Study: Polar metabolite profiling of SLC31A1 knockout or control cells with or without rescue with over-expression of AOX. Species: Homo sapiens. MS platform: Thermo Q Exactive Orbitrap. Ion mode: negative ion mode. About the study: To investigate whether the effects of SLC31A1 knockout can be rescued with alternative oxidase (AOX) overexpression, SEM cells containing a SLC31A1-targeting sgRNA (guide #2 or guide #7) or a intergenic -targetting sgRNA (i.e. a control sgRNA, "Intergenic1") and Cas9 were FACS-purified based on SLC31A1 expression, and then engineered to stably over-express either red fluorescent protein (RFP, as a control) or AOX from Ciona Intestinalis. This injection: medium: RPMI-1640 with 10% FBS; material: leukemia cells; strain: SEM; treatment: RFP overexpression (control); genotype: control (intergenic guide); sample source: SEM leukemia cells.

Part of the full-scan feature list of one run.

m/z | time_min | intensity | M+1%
171.988 | 4.69 | 6.5e6 | -
199.983 | 4.69 | 6.4e6 | -
395.174 | 4.69 | 4.7e6 | -
792.941 | 4.72 | 6.7e7 | -
151.981 | 4.72 | 7.8e6 | -
94.996 | 4.72 | 5.0e6 | -
261.974 | 4.72 | 3.6e6 | -
394.764 | 4.72 | 2.9e6 | -
197.481 | 4.72 | 2.7e6 | -
175.486 | 4.72 | 2.5e6 | -
88.107 | 4.72 | 1.7e6 | -
216.979 | 4.74 | 6.8e6 | -
394.924 | 4.76 | 1.0e7 | -
138.986 | 4.77 | 3.8e8 | -
229.987 | 4.77 | 3.3e8 | -
231.983 | 4.77 | 2.9e7 | 13
200.018 | 4.77 | 2.6e7 | -
242.982 | 4.77 | 1.8e7 | -
277.975 | 4.77 | 6.2e6 | -
197.977 | 4.77 | 2.5e6 | -
257.982 | 4.79 | 2.8e9 | 13
230.990 | 4.79 | 3.9e7 | -
213.992 | 4.79 | 2.7e7 | -
275.973 | 4.79 | 6.0e6 | -
184.023 | 4.79 | 3.0e6 | -
189.979 | 4.79 | 2.9e6 | -
126.968 | 4.79 | 2.0e6 | -
234.970 | 4.79 | 1.5e6 | -
262.983 | 4.81 | 2.3e6 | -
229.962 | 4.81 | 1.5e6 | -
259.978 | 4.82 | 2.4e8 | -
307.989 | 4.82 | 7.2e7 | -
308.981 | 4.82 | 5.0e7 | -
397.964 | 4.82 | 3.0e7 | -
153.993 | 4.82 | 8.5e6 | -
794.941 | 4.82 | 8.4e6 | -
244.974 | 4.82 | 7.0e6 | -
398.959 | 4.82 | 5.7e6 | -
175.010 | 4.82 | 5.7e6 | -
98.743 | 4.82 | 4.7e6 | -
174.002 | 4.82 | 3.7e6 | -
307.004 | 4.82 | 3.5e6 | -
156.996 | 4.82 | 2.1e6 | -
394.897 | 4.84 | 4.3e6 | -
790.943 | 4.84 | 2.9e8 | 36
197.987 | 4.84 | 1.2e8 | -
169.992 | 4.84 | 1.1e8 | -
260.992 | 4.84 | 3.2e7 | 16
231.990 | 4.84 | 2.5e7 | -
352.971 | 4.84 | 1.6e7 | -
87.885 | 4.84 | 1.4e7 | -
394.993 | 4.84 | 1.4e7 | -
87.997 | 4.84 | 4.2e6 | -
214.995 | 4.84 | 3.7e6 | -
241.975 | 4.84 | 2.6e6 | -
138.980 | 4.84 | 2.3e6 | -
234.985 | 4.84 | 1.9e6 | -
303.975 | 4.86 | 4.6e7 | -
257.959 | 4.86 | 9.8e6 | -
261.212 | 4.86 | 3.4e6 | -
306.957 | 4.86 | 2.3e6 | -
226.009 | 4.87 | 5.4e6 | -
321.985 | 4.87 | 3.7e6 | -
153.989 | 4.87 | 3.3e6 | -
154.995 | 4.87 | 3.0e6 | -
228.008 | 4.87 | 2.2e6 | -
141.985 | 4.87 | 1.9e6 | -
277.995 | 4.89 | 4.9e6 | -
257.937 | 4.89 | 2.4e6 | -
394.966 | 4.89 | 2.3e9 | 17
793.943 | 4.89 | 2.0e7 | -
232.974 | 4.89 | 1.6e7 | -
309.985 | 4.89 | 7.5e6 | -
395.174 | 4.89 | 4.7e6 | -
307.015 | 4.91 | 2.2e6 | -
139.989 | 4.92 | 2.4e7 | -
123.999 | 4.92 | 9.7e6 | -
135.986 | 4.92 | 7.2e6 | -
256.974 | 4.92 | 5.7e6 | -
87.884 | 4.92 | 4.8e6 | -
198.002 | 4.92 | 3.1e6 | -
112.987 | 4.92 | 2.2e6 | -
138.968 | 4.92 | 2.0e6 | -
201.002 | 4.92 | 2.0e6 | -
306.949 | 4.93 | 2.8e6 | -
261.980 | 4.94 | 2.6e7 | -
257.993 | 4.94 | 1.5e7 | -
305.970 | 4.94 | 5.4e6 | -
225.997 | 4.94 | 3.2e6 | -
205.974 | 4.94 | 2.9e6 | -
200.984 | 4.94 | 2.5e6 | -
394.913 | 4.96 | 1.2e7 | -
306.986 | 4.96 | 5.7e8 | -
152.989 | 4.96 | 2.0e8 | 6
122.991 | 4.96 | 6.1e7 | -
138.020 | 4.96 | 2.7e7 | -
140.982 | 4.96 | 1.8e7 | -
198.990 | 4.96 | 1.0e7 | -
107.991 | 4.96 | 7.1e6 | -
278.983 | 4.96 | 4.2e6 | -
352.981 | 4.96 | 4.2e6 | -
123.986 | 4.96 | 3.8e6 | -
94.996 | 4.96 | 3.7e6 | -
202.987 | 4.96 | 3.0e6 | -
88.107 | 4.96 | 1.7e6 | -
257.954 | 4.98 | 1.1e7 | -
394.758 | 4.98 | 4.4e6 | -
258.026 | 4.98 | 2.1e6 | -
394.945 | 4.99 | 1.6e7 | -
151.981 | 4.99 | 7.6e6 | -
257.873 | 4.99 | 7.0e6 | -
262.988 | 4.99 | 3.8e6 | -
108.003 | 4.99 | 2.2e6 | -
156.996 | 4.99 | 1.6e6 | -
258.018 | 5.01 | 4.0e6 | -
153.997 | 5.01 | 3.7e8 | 7
164.018 | 5.01 | 3.7e6 | -
795.940 | 5.01 | 2.6e6 | -
257.937 | 5.01 | 2.1e6 | -
395.036 | 5.03 | 3.8e6 | -
351.979 | 5.04 | 2.4e7 | -
395.172 | 5.04 | 4.2e6 | -
243.987 | 5.04 | 2.6e6 | -
197.481 | 5.04 | 2.4e6 | -
234.970 | 5.04 | 1.6e6 | -
241.974 | 5.04 | 1.5e6 | -
110.991 | 5.06 | 2.8e7 | 10
258.091 | 5.06 | 7.0e6 | -
94.996 | 5.06 | 4.2e6 | -
124.987 | 5.06 | 4.1e6 | -
394.753 | 5.06 | 3.8e6 | -
175.486 | 5.06 | 2.6e6 | -
173.007 | 5.06 | 1.5e6 | -
394.993 | 5.09 | 1.2e7 | -
153.992 | 5.09 | 9.1e6 | -
123.999 | 5.09 | 8.2e6 | -
215.988 | 5.09 | 3.4e6 | -
178.987 | 5.09 | 1.7e6 | -
155.993 | 5.11 | 1.8e7 | -
258.977 | 5.11 | 7.1e6 | -
177.979 | 5.11 | 3.8e6 | -
154.004 | 5.11 | 2.4e6 | -
181.992 | 5.11 | 1.8e6 | -
258.000 | 5.14 | 7.7e6 | -
138.980 | 5.14 | 2.5e6 | -
205.974 | 5.14 | 2.4e6 | -
258.098 | 5.14 | 2.3e6 | -
398.968 | 5.16 | 3.6e6 | -
184.023 | 5.16 | 1.8e6 | -
234.985 | 5.16 | 1.5e6 | -
154.996 | 5.19 | 2.5e6 | -
197.977 | 5.19 | 2.4e6 | -
245.015 | 5.19 | 2.3e6 | -
135.057 | 5.19 | 1.9e6 | -
189.979 | 5.19 | 1.8e6 | -
398.961 | 5.21 | 4.2e6 | -
395.036 | 5.21 | 3.2e6 | -
153.993 | 5.21 | 8.2e6 | -
139.023 | 5.21 | 1.9e6 | -
241.974 | 5.21 | 1.7e6 | -
228.013 | 5.24 | 2.3e7 | -
151.981 | 5.24 | 5.1e6 | -
261.974 | 5.24 | 2.6e6 | -
276.016 | 5.24 | 1.9e6 | -
212.018 | 5.24 | 1.9e6 | -
363.997 | 5.25 | 1.7e6 | -
258.092 | 5.26 | 5.1e6 | -
175.486 | 5.26 | 1.9e6 | -
275.013 | 5.28 | 1.2e7 | -
272.002 | 5.28 | 6.0e6 | -
758.972 | 5.28 | 4.1e6 | -
229.016 | 5.28 | 2.7e6 | -
154.003 | 5.28 | 1.8e6 | -
217.021 | 5.28 | 1.7e6 | -
269.039 | 5.30 | 5.9e6 | 16
362.993 | 5.33 | 8.5e6 | -
198.015 | 5.33 | 4.4e6 | -
258.091 | 5.33 | 3.2e6 | -
94.981 | 5.33 | 2.5e6 | -
395.173 | 5.33 | 2.1e6 | -
257.868 | 5.36 | 2.1e6 | -
137.105 | 5.36 | 1.7e6 | -
394.751 | 5.36 | 1.6e6 | -
130.087 | 5.38 | 3.2e6 | -
80.965 | 5.38 | 2.3e6 | -
150.002 | 5.38 | 1.6e6 | -
139.989 | 5.51 | 6.5e6 | -
106.996 | 5.51 | 1.6e6 | -
395.176 | 5.58 | 1.7e6 | -
257.954 | 5.60 | 2.5e6 | -
257.873 | 5.63 | 1.9e6 | -
394.759 | 5.63 | 1.8e6 | -
257.993 | 5.65 | 3.5e6 | -
139.989 | 5.68 | 6.0e6 | -
153.993 | 5.68 | 2.7e6 | -
177.041 | 5.70 | 3.5e6 | -
395.174 | 5.75 | 1.6e6 | -
258.092 | 5.78 | 1.6e6 | -
257.993 | 5.80 | 3.5e6 | -
130.087 | 5.80 | 3.3e6 | -
